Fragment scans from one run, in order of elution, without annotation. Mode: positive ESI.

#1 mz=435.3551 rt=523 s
{"mz": [98.984,116.995,194.993,267.174,433.298,433.369],
 "abundance": [1.00,0.12,0.03,0.07,0.04,0.02]}

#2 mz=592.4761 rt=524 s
{"mz": [87.047,88.043,89.061,116.133,117.092,119.064,137.134,152.011,155.082,158.117,160.101,161.133,171.136,175.125,199.167,200.178,227.199,242.245,253.262,255.233,256.234,277.213,310.307,311.293,327.332,334.237,348.236,397.245,576.437,578.154,589.355,590.406,590.475,592.482],
 "abundance": [0.14,0.08,0.09,0.11,0.14,0.09,0.15,0.08,0.08,0.07,0.09,0.08,0.69,0.08,0.84,0.07,0.77,0.07,0.08,0.58,0.18,0.08,0.36,0.21,0.24,0.13,0.07,0.10,0.11,0.09,0.15,0.11,0.18,1.00]}

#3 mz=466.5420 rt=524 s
{"mz": [86.098,89.059,98.983,111.079,137.121,171.124,174.124,185.191,221.225,227.015,227.200,233.174,241.185,242.281,267.128,282.818,300.062,344.742,355.231,372.211,398.788,405.879,413.796,448.079,452.361,463.263,463.976],
 "abundance": [0.24,0.29,1.00,0.29,0.31,0.43,0.26,0.26,0.44,0.34,0.63,0.25,0.34,0.28,0.43,0.25,0.24,0.32,0.24,0.32,0.26,0.29,0.32,0.31,0.31,0.32,0.24]}

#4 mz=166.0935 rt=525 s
{"mz": [124.089,148.079,150.069,166.097],
 "abundance": [0.52,0.04,0.06,1.00]}

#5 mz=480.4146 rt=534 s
{"mz": [98.984,99.985,100.988,116.977,177.164,200.204,253.041,256.293,267.169,279.232,283.162,309.222,316.282,365.154,435.324,435.369,436.367,437.364,439.309,459.368,478.532],
 "abundance": [1.00,0.05,0.06,0.07,0.08,0.07,0.08,0.05,0.20,0.08,0.09,0.07,0.08,0.06,0.11,0.06,0.15,0.07,0.06,0.11,0.10]}

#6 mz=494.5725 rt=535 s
{"mz": [98.984,116.994,133.085,167.070,191.144,242.288,255.236,256.208,260.819,267.171,283.036,285.188,333.092,432.365,435.358,438.982,453.335,457.334,458.374,475.468,478.794,487.116,491.538,492.027,492.545],
 "abundance": [1.00,0.13,0.05,0.06,0.03,0.04,0.04,0.03,0.03,0.21,0.04,0.05,0.06,0.04,0.22,0.06,0.06,0.08,0.03,0.06,0.04,0.04,0.06,0.05,0.10]}

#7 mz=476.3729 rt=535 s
{"mz": [98.984,116.994,136.039,137.042,138.006,219.099,230.131,267.171,285.170,323.678,435.359,436.361,458.370,476.368],
 "abundance": [1.00,0.15,0.06,0.03,0.02,0.02,0.02,0.16,0.02,0.03,0.23,0.09,0.02,0.47]}

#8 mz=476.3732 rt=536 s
{"mz": [98.985,99.120,116.996,136.028,152.974,171.124,190.901,226.826,251.041,267.170,282.135,311.280,323.327,338.283,367.177,413.393,419.260,435.360,473.358,474.241,474.311,476.375],
 "abundance": [1.00,0.02,0.15,0.03,0.03,0.02,0.02,0.03,0.02,0.21,0.04,0.03,0.02,0.03,0.03,0.02,0.03,0.26,0.05,0.02,0.03,0.25]}

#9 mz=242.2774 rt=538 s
{"mz": [83.085,85.102,123.083,155.055,223.123,224.174],
 "abundance": [0.16,1.00,0.18,0.17,0.21,0.32]}

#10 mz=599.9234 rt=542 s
{"mz": [87.045,95.087,98.984,117.087,124.095,144.063,166.098,171.139,199.170,213.080,224.201,227.200,228.208,255.234,266.271,270.191,303.085,315.217,352.286,369.300,445.278,519.297,557.264,558.037,586.291,596.909,597.268,597.467,599.917],
 "abundance": [0.22,0.14,0.15,0.17,0.21,0.16,0.20,0.15,0.33,0.23,0.21,1.00,0.33,0.91,0.17,0.22,0.18,0.21,0.19,0.16,0.18,0.16,0.18,0.16,0.20,0.15,0.15,0.27,0.47]}

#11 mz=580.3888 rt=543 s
{"mz": [87.043,117.093,133.092,151.156,175.129,215.146,227.199,247.836,255.229,263.246,273.180,279.247,281.271,281.288,282.190,282.276,283.280,299.303,331.170,349.263,371.236,435.368,438.283,533.462,535.517,559.480,560.471,561.482,562.485,577.485,578.417,580.387],
 "abundance": [0.09,0.22,0.09,0.08,0.10,0.13,0.38,0.09,0.20,0.12,0.10,0.12,0.09,0.11,0.15,0.16,0.14,0.11,0.11,0.10,0.09,0.10,0.10,0.08,0.09,0.16,0.08,0.23,0.10,0.15,0.15,1.00]}

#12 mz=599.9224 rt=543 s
{"mz": [87.044,163.150,166.099,167.103,168.073,180.979,183.172,189.092,199.993,211.203,221.136,227.200,255.194,256.234,283.261,295.100,297.297,311.286,313.729,328.754,337.167,348.251,354.224,356.308,391.350,393.966,447.290,457.344,554.382,557.261,558.012,597.338,599.922],
 "abundance": [0.40,0.27,0.67,0.29,0.32,0.36,0.33,0.38,0.36,0.30,0.28,0.63,0.29,0.43,0.32,0.27,0.27,0.47,0.36,0.27,0.32,0.27,0.25,0.37,0.25,0.25,0.28,0.27,0.37,0.28,0.43,0.26,1.00]}

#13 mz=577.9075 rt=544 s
{"mz": [79.055,81.029,108.025,117.094,133.084,136.093,157.115,175.134,186.123,195.146,215.145,227.204,233.173,244.163,255.229,274.263,279.228,282.275,296.257,299.311,308.299,309.308,323.305,324.289,341.317,352.248,362.269,378.212,429.274,518.279,559.472,575.373,575.420,575.496,576.371,577.909],
 "abundance": [0.12,0.15,0.14,0.50,0.17,0.15,0.17,0.42,1.00,0.13,0.22,0.45,0.39,0.13,0.50,0.12,0.18,0.35,0.22,0.18,0.14,0.12,0.20,0.30,0.30,0.15,0.13,0.21,0.16,0.12,0.14,0.31,0.57,0.19,0.21,0.59]}

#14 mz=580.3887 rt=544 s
{"mz": [81.030,98.988,109.102,111.116,117.092,175.132,186.124,215.145,227.203,228.205,255.231,282.284,306.218,324.293,342.317,398.776,409.281,418.291,435.368,491.294,508.399,541.454,546.505,559.263,559.469,577.910,578.409,580.388],
 "abundance": [0.03,0.02,0.03,0.02,0.04,0.03,0.06,0.03,0.05,0.03,0.07,0.06,0.02,0.04,0.02,0.03,0.03,0.02,0.02,0.02,0.02,0.02,0.02,0.02,0.04,0.04,0.05,1.00]}

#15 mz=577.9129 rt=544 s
{"mz": [83.088,97.102,98.986,101.100,115.073,117.090,118.094,157.117,175.131,186.120,195.146,215.140,225.169,227.197,233.173,234.228,243.082,255.159,255.232,257.175,271.217,281.262,282.276,283.260,311.313,324.290,330.218,433.305,574.387,575.085,575.380,575.424,575.480,575.888,576.379,577.907],
 "abundance": [0.24,0.27,0.63,0.28,0.33,0.41,0.31,0.34,0.54,0.43,0.28,0.48,0.26,0.91,0.52,0.24,0.29,0.26,1.00,0.33,0.46,0.27,0.66,0.35,0.24,0.39,0.24,0.26,0.33,0.28,0.64,0.85,0.30,0.41,0.41,0.64]}

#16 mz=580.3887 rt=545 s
{"mz": [81.033,87.046,98.986,99.079,117.089,175.126,198.911,215.147,227.201,233.176,255.230,256.237,282.281,283.262,296.255,299.307,302.202,325.883,331.738,499.265,561.602,563.557,577.446,577.911,578.413,580.390],
 "abundance": [0.02,0.02,0.03,0.07,0.02,0.03,0.03,0.03,0.05,0.02,0.04,0.03,0.03,0.02,0.03,0.02,0.02,0.02,0.02,0.02,0.02,0.03,0.03,0.04,0.02,1.00]}

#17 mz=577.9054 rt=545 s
{"mz": [89.061,95.084,98.989,117.091,137.109,165.985,175.139,176.137,186.123,191.177,198.906,215.144,227.199,227.881,230.927,255.230,273.178,277.221,281.272,282.273,291.225,310.312,324.287,354.080,377.200,404.367,407.294,429.304,439.746,476.326,560.459,561.476,561.796,575.379,575.419],
 "abundance": [0.41,0.29,0.44,0.85,0.64,0.24,0.32,0.29,0.52,0.25,0.29,0.26,1.00,0.36,0.26,0.43,0.32,0.41,0.34,0.36,0.34,0.24,0.35,0.29,0.24,0.29,0.22,0.40,0.25,0.31,0.44,0.41,0.40,0.85,0.61]}

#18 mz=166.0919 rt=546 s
{"mz": [83.066,84.045,124.087,125.074,133.947,148.091],
 "abundance": [0.06,0.17,1.00,0.05,0.04,0.17]}

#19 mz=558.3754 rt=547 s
{"mz": [98.983,109.102,117.091,124.087,126.066,127.086,135.121,137.106,158.933,165.088,167.102,179.105,185.116,189.162,203.133,204.134,224.976,227.203,239.125,255.228,257.218,277.219,323.718,417.143,427.408,439.406,498.241,503.326,514.286,515.378,523.445,537.498,555.510,555.903,556.458,558.375],
 "abundance": [0.03,0.03,0.06,0.39,0.04,0.03,0.04,0.05,0.04,0.03,0.05,0.03,0.04,0.04,0.05,0.03,0.03,0.11,0.03,0.09,0.05,0.04,0.03,0.04,0.03,0.04,0.03,0.05,0.03,0.03,0.03,0.07,0.04,0.04,0.07,1.00]}

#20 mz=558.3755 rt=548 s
{"mz": [85.100,87.048,117.092,122.071,123.090,124.087,125.070,126.067,128.100,145.099,156.093,163.145,199.166,207.136,224.160,250.255,255.232,311.290,322.221,369.778,375.322,378.222,399.227,473.276,473.306,479.328,495.304,503.339,505.392,512.241,555.398,555.585,555.910,556.363,556.551,558.379],
 "abundance": [0.08,0.06,0.05,0.07,0.07,1.00,0.16,0.36,0.08,0.11,0.07,0.10,0.11,0.06,0.08,0.08,0.18,0.07,0.06,0.07,0.08,0.06,0.08,0.07,0.12,0.06,0.11,0.11,0.05,0.05,0.06,0.08,0.06,0.20,0.06,0.88]}

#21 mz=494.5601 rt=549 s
{"mz": [98.985,115.964,153.004,204.992,267.171,270.298,274.832,296.288,327.241,349.201,435.317,435.357,436.352,439.275,439.499,457.340,473.369,476.424,485.059,492.551,494.565],
 "abundance": [0.24,0.01,0.02,0.02,0.05,0.02,0.02,0.01,0.01,0.02,0.02,0.12,0.01,0.02,0.01,0.04,0.01,0.01,0.02,0.03,1.00]}

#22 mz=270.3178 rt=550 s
{"mz": [85.103,122.070,127.151,156.021,205.798,211.107,213.117,225.115,226.055,226.109,242.120,270.316],
 "abundance": [0.07,0.06,0.08,0.06,0.04,0.05,0.04,0.05,0.03,0.03,0.03,1.00]}

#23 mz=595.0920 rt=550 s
{"mz": [79.065,81.025,89.061,99.083,101.095,102.102,103.104,115.075,117.090,118.087,166.095,166.134,169.030,175.136,186.120,210.948,215.147,221.161,233.174,234.177,244.162,279.209,289.253,291.225,309.339,310.313,311.301,331.206,431.346,505.347,593.399],
 "abundance": [0.07,0.04,0.05,0.15,0.07,0.06,0.05,0.13,1.00,0.04,0.04,0.06,0.04,0.31,0.14,0.05,0.19,0.05,0.22,0.06,0.18,0.06,0.05,0.11,0.06,0.24,0.05,0.06,0.05,0.06,0.07]}

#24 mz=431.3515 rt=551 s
{"mz": [85.103,98.984,107.085,116.996,118.000,119.025,132.076,133.100,135.127,137.060,141.160,151.073,165.060,165.089,167.071,168.078,175.116,179.064,180.076,189.091,190.906,191.074,205.144,207.106,245.228,255.168,267.170,277.292,321.251,360.085,389.300,413.342,414.304,429.278,429.318,431.355],
 "abundance": [0.05,1.00,0.04,0.16,0.04,0.03,0.03,0.02,0.03,0.05,0.02,0.12,0.04,0.05,0.13,0.02,0.03,0.04,0.03,0.04,0.04,0.04,0.04,0.07,0.02,0.03,0.05,0.03,0.02,0.02,0.02,0.05,0.04,0.10,0.08,0.66]}

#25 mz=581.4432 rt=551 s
{"mz": [85.099,98.985,111.074,117.092,155.147,200.113,215.142,270.934,271.264,279.241,281.237,281.267,282.268,283.250,283.282,285.815,287.273,295.224,299.299,310.309,324.288,345.149,345.734,347.129,367.368,419.893,535.505,553.821,558.039,561.497,562.479,578.401,578.448,579.241,579.540,581.437],
 "abundance": [0.03,0.02,0.02,0.03,0.03,0.03,0.04,0.03,0.02,0.06,0.02,0.02,0.04,0.02,0.02,0.03,0.02,0.02,0.03,0.04,0.07,0.03,0.02,0.02,0.04,0.03,0.02,0.03,0.03,0.03,0.02,0.06,0.03,0.08,0.05,1.00]}

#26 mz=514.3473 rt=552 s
{"mz": [81.031,84.047,98.984,123.082,167.062,167.106,173.847,193.156,207.106,219.063,256.270,257.181,265.250,271.087,274.161,283.287,336.835,367.356,462.949,467.349,486.251,495.444,511.481,512.495],
 "abundance": [0.40,0.30,1.00,0.49,0.41,0.44,0.24,0.47,0.39,0.33,0.33,0.27,0.26,0.33,0.60,0.33,0.31,0.34,0.27,0.36,0.23,0.36,0.29,0.26]}

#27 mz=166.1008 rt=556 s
{"mz": [84.044,85.049,98.058,124.052,124.087,125.072,125.086,148.090,149.070,166.097],
 "abundance": [0.07,0.02,0.03,0.02,0.53,0.05,0.05,0.04,0.03,1.00]}

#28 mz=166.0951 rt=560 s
{"mz": [81.029,83.062,84.046,99.056,106.903,123.084,124.088,125.079,137.094,139.090,148.086,166.097],
 "abundance": [0.04,0.05,0.02,0.02,0.02,0.02,0.51,0.05,0.02,0.04,0.05,1.00]}

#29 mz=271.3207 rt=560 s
{"mz": [110.072,159.059,231.052,237.177,254.137,271.321],
 "abundance": [0.09,0.12,0.16,0.13,0.11,1.00]}

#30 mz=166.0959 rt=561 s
{"mz": [83.062,84.047,123.090,124.087,125.089,125.891,147.094,148.088,149.067,150.032,150.062,166.095],
 "abundance": [0.08,0.10,0.05,0.68,0.13,0.02,0.04,0.03,0.03,0.03,0.03,1.00]}

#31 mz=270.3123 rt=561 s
{"mz": [124.095,139.148,183.216,239.732,270.313],
 "abundance": [0.05,0.04,0.03,0.04,1.00]}

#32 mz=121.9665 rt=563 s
{"mz": [98.951,121.967],
 "abundance": [0.12,1.00]}

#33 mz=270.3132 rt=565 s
{"mz": [85.102,107.093,109.092,124.084,230.139,270.314],
 "abundance": [0.04,0.04,0.03,0.03,0.02,1.00]}

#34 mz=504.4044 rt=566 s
{"mz": [98.988,116.068,136.037,168.035,184.213,216.983,290.167,302.773,384.764,430.413,443.311,457.264,486.306,487.390,488.320,501.320,501.367,502.301,502.424,502.454,504.405],
 "abundance": [0.33,0.21,0.68,0.25,0.14,0.20,0.17,0.14,0.20,0.16,0.14,0.35,0.18,0.28,0.29,0.12,0.41,0.17,0.17,0.26,1.00]}

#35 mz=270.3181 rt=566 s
{"mz": [85.099,86.106,122.081,142.956,148.089,194.017,254.090,270.316],
 "abundance": [0.08,0.03,0.04,0.03,0.03,0.02,0.03,1.00]}

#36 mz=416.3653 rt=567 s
{"mz": [115.057,117.960,119.083,123.082,134.087,135.080,146.100,149.099,150.066,150.984,151.076,153.083,160.930,184.889,191.102,205.123,247.048,248.848,309.016,318.164,334.234,361.222,371.244,398.284,414.291,416.363],
 "abundance": [0.10,0.05,0.10,0.06,0.07,0.08,0.08,0.05,0.15,0.06,0.70,0.11,0.07,0.06,0.08,0.07,0.11,0.04,0.07,0.06,0.07,0.05,0.07,0.05,0.04,1.00]}

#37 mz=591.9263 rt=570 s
{"mz": [109.105,117.089,119.078,133.084,145.121,147.067,193.015,224.233,227.195,236.235,255.225,256.231,264.267,265.272,283.274,309.324,310.311,335.314,366.263,372.433,373.264,478.327,544.110,572.314,576.560,588.426,588.544,588.921,589.354,589.390,589.554,590.411,591.927],
 "abundance": [0.39,0.46,0.26,0.29,0.29,0.31,0.27,0.31,0.38,0.41,0.65,0.31,0.81,0.32,0.59,0.34,0.38,0.31,0.35,0.30,0.28,0.27,0.34,0.26,0.55,0.30,0.83,0.26,0.67,0.79,0.30,0.53,1.00]}

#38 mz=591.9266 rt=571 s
{"mz": [83.085,89.063,157.804,167.035,227.197,239.105,253.217,254.241,255.234,282.278,283.266,284.265,310.273,310.310,364.978,399.002,416.035,533.568,588.399,588.457,588.559,589.385,589.448,590.362,591.928],
 "abundance": [0.32,0.30,0.27,0.22,0.88,0.27,0.25,0.22,0.41,0.81,0.83,0.30,0.22,0.66,0.29,0.24,0.30,0.23,0.29,0.29,1.00,0.32,0.39,0.39,0.85]}

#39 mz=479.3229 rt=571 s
{"mz": [90.978,98.985,100.982,154.159,172.049,173.941,211.045,256.264,267.165,268.173,284.815,311.136,312.102,338.122,373.229,420.246,431.356,435.306,435.350,436.370,461.326,477.484,479.326],
 "abundance": [0.06,0.54,0.09,0.07,0.08,0.07,0.08,0.07,0.19,0.12,0.09,0.13,0.06,0.06,0.06,0.08,0.06,0.08,0.06,0.05,0.05,0.06,1.00]}

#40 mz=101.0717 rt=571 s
{"mz": [84.086,101.070],
 "abundance": [0.05,1.00]}

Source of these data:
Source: Homo sapiens
MS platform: maXis
Study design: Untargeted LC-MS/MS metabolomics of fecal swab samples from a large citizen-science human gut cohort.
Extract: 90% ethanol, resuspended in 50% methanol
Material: feces
Clinical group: unhealthy (not otherwise specified)
Data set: AmericanGut3K dataset
Keywords: Fecal
Accession: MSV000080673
